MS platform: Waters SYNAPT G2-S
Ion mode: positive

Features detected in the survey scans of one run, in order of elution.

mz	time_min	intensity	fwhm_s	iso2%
318.794	3.55	1.9e2	16	-
318.865	3.56	6.4e2	124	-
239.958	3.56	5.5e2	60	-
340.130	3.56	4.4e2	10	-
217.860	3.56	4.3e2	55	-
356.954	3.56	3.7e2	6	-
422.812	3.56	3.6e2	11	-
229.069	3.56	3.5e2	9	-
220.208	3.56	3.2e2	7	-
167.960	3.56	3.0e2	15	-
258.933	3.56	2.9e2	32	-
217.104	3.56	2.5e2	8	-
258.853	3.58	9.1e2	19	-
242.907	3.58	8.7e2	34	-
268.118	3.58	5.2e2	26	-
244.868	3.58	4.8e2	8	-
209.981	3.58	3.3e2	8	-
392.878	3.58	3.1e2	9	-
205.914	3.58	2.8e2	9	-
115.972	3.58	2.5e2	11	-
303.881	3.58	2.2e2	9	-
192.977	3.60	8.5e2	24	-
194.007	3.60	3.4e2	8	-
423.222	3.60	3.4e2	15	-
278.176	3.60	3.2e2	14	-
256.930	3.60	2.6e2	10	-
236.983	3.62	5.8e2	22	-
308.895	3.62	5.2e2	9	-
242.881	3.62	4.2e2	20	-
286.893	3.62	3.9e2	7	-
306.208	3.62	3.5e2	17	-
326.128	3.62	3.4e2	9	-
287.933	3.62	2.8e2	11	-
334.910	3.63	5.7e2	35	-
244.904	3.63	5.7e2	57	-
299.925	3.63	5.6e2	13	-
332.879	3.63	4.6e2	8	-
140.959	3.63	4.4e2	26	-
251.177	3.63	4.0e2	28	-
231.098	3.63	3.9e2	15	-
257.098	3.63	3.1e2	23	-
292.227	3.63	2.9e2	9	-
243.082	3.67	7.4e2	7	-
246.903	3.67	4.1e2	27	-
377.902	3.67	3.2e2	14	-
362.875	3.67	3.1e2	7	-
154.989	3.67	2.6e2	24	-
326.967	3.68	8.3e2	20	-
229.066	3.68	8.2e2	6	-
192.982	3.68	8.1e2	21	-
237.171	3.68	6.3e2	24	-
201.072	3.68	5.3e2	9	-
332.915	3.68	3.7e2	14	-
329.962	3.68	3.3e2	24	-
283.934	3.68	3.2e2	11	-
426.902	3.68	3.2e2	10	-
462.292	3.68	2.5e2	15	-
209.020	3.70	4.6e2	10	-
220.207	3.70	3.9e2	34	-
222.150	3.70	3.7e2	23	-
181.983	3.70	3.5e2	15	-
151.025	3.70	3.2e2	22	-
301.004	3.70	2.7e2	7	-
328.128	3.70	2.6e2	8	-
184.970	3.72	7.0e2	13	-
336.889	3.72	4.8e2	12	-
295.885	3.72	4.3e2	13	-
158.154	3.72	3.6e2	32	-
244.942	3.72	3.0e2	9	-
300.938	3.72	2.7e2	18	-
344.981	3.72	2.5e2	10	-
210.997	3.75	7.4e2	27	-
304.904	3.75	6.2e2	48	-
329.885	3.75	5.3e2	36	-
215.087	3.75	2.8e2	8	-
224.957	3.76	7.4e2	14	-
226.926	3.76	6.6e2	31	-
326.966	3.76	6.5e2	21	-
366.127	3.76	2.3e2	11	-
322.136	3.76	2.0e2	12	-
208.983	3.78	7.1e2	42	-
287.936	3.78	4.6e2	6	-
298.091	3.78	3.9e2	12	-
121.020	3.78	3.9e2	42	-
305.949	3.78	3.6e2	33	-
199.181	3.78	3.4e2	11	-
269.060	3.78	2.4e2	11	-
139.965	3.80	5.1e2	15	-
308.900	3.80	4.4e2	11	-
209.982	3.80	4.3e2	8	-
152.980	3.80	3.4e2	14	-
284.933	3.80	3.1e2	8	-
278.937	3.80	3.1e2	11	-
271.087	3.80	2.2e2	10	-
410.859	3.82	5.0e2	9	-
214.016	3.82	4.3e2	13	-
205.954	3.82	3.3e2	7	-
302.887	3.82	2.8e2	10	-
158.965	3.82	2.7e2	8	-
288.968	3.82	2.7e2	8	-
218.868	3.82	2.7e2	17	-
377.904	3.82	2.4e2	11	-
298.965	3.83	5.0e2	27	-
354.956	3.83	4.9e2	25	-
257.969	3.83	4.4e2	37	-
239.004	3.83	4.2e2	10	-
373.109	3.83	3.5e2	16	-
171.150	3.85	4.6e2	5	-
217.104	3.85	2.8e2	5	-
149.015	3.85	2.4e2	16	-
115.975	3.85	2.1e2	7	-
276.909	3.87	7.2e2	133	-
266.996	3.87	4.3e2	26	-
344.863	3.87	3.5e2	11	-
268.917	3.87	3.0e2	8	-
194.118	3.87	2.9e2	11	-
363.864	3.87	2.4e2	5	-
268.983	3.88	5.8e2	8	-
355.141	3.88	5.2e2	25	-
296.905	3.88	5.2e2	15	-
312.932	3.88	3.5e2	10	-
294.890	3.88	3.5e2	8	-
221.898	3.88	2.6e2	8	-
243.031	3.90	4.7e2	42	-
356.951	3.90	4.5e2	19	-
248.939	3.90	4.0e2	20	-
331.209	3.90	4.0e2	9	-
132.004	3.90	3.7e2	24	-
438.860	3.90	3.4e2	11	-
328.879	3.90	3.3e2	31	-
178.922	3.90	3.1e2	5	-
164.145	3.90	3.0e2	7	-
159.004	3.90	2.7e2	7	-
105.071	3.90	2.4e2	6	-
258.208	3.92	3.3e2	47	-
257.097	3.92	3.1e2	12	-
240.882	3.94	5.3e2	27	-
265.974	3.94	4.2e2	26	-
336.889	3.94	3.8e2	8	-
228.197	3.94	3.4e2	6	-
143.920	3.94	3.1e2	5	-
136.985	3.94	2.3e2	9	-
133.015	3.94	1.9e2	10	-
233.909	3.95	8.7e2	28	-
276.940	3.95	4.6e2	19	-
100.945	3.95	4.2e2	7	-
124.969	3.95	2.4e2	12	-
239.069	3.95	2.3e2	8	-
204.922	3.97	4.2e2	12	-
140.962	3.97	3.4e2	33	-
292.229	3.97	3.1e2	7	-
307.873	3.97	2.9e2	10	-
305.877	3.97	2.7e2	15	-
218.977	3.99	6.4e2	5	-
144.031	3.99	5.1e2	34	-
182.988	3.99	3.3e2	27	-
178.923	3.99	2.6e2	12	-
395.879	3.99	2.1e2	6	-
210.169	4.00	4.1e2	16	-
180.985	4.00	3.1e2	12	-
110.009	4.00	3.0e2	8	-
296.903	4.02	6.1e2	20	-
224.934	4.02	4.0e2	9	-
108.962	4.02	3.8e2	46	-
317.084	4.02	3.7e2	24	-
116.029	4.02	3.2e2	23	-
266.847	4.02	2.9e2	13	-
312.890	4.02	2.7e2	21	-
358.995	4.02	2.1e2	11	-
414.843	4.02	2.0e2	12	-
125.954	4.02	2.0e2	10	-
225.009	4.02	2.0e2	7	-
354.860	4.04	6.2e2	29	-
168.956	4.04	5.8e2	18	-
275.940	4.04	5.1e2	16	-
283.932	4.04	4.0e2	13	-
331.966	4.04	3.0e2	12	-
327.967	4.04	2.7e2	7	-
212.974	4.06	3.9e2	19	-
236.982	4.06	3.7e2	7	-
287.933	4.06	3.6e2	11	-
318.793	4.06	3.4e2	21	-
298.902	4.08	6.5e2	34	-
298.090	4.08	4.3e2	14	-
252.020	4.08	3.5e2	16	-
207.920	4.08	3.5e2	74	-
269.918	4.08	3.4e2	30	-
119.086	4.08	3.2e2	8	-
342.128	4.08	2.6e2	8	-
506.318	4.08	2.5e2	29	-
158.963	4.08	2.3e2	9	-
278.905	4.08	2.3e2	8	-
238.999	4.10	7.5e2	39	-
270.967	4.10	7.1e2	22	-
258.887	4.10	6.3e2	25	-
298.895	4.10	5.0e2	9	-
340.131	4.10	4.4e2	26	-
267.001	4.10	4.3e2	7	-
263.993	4.10	4.3e2	28	-
223.966	4.10	3.4e2	23	-
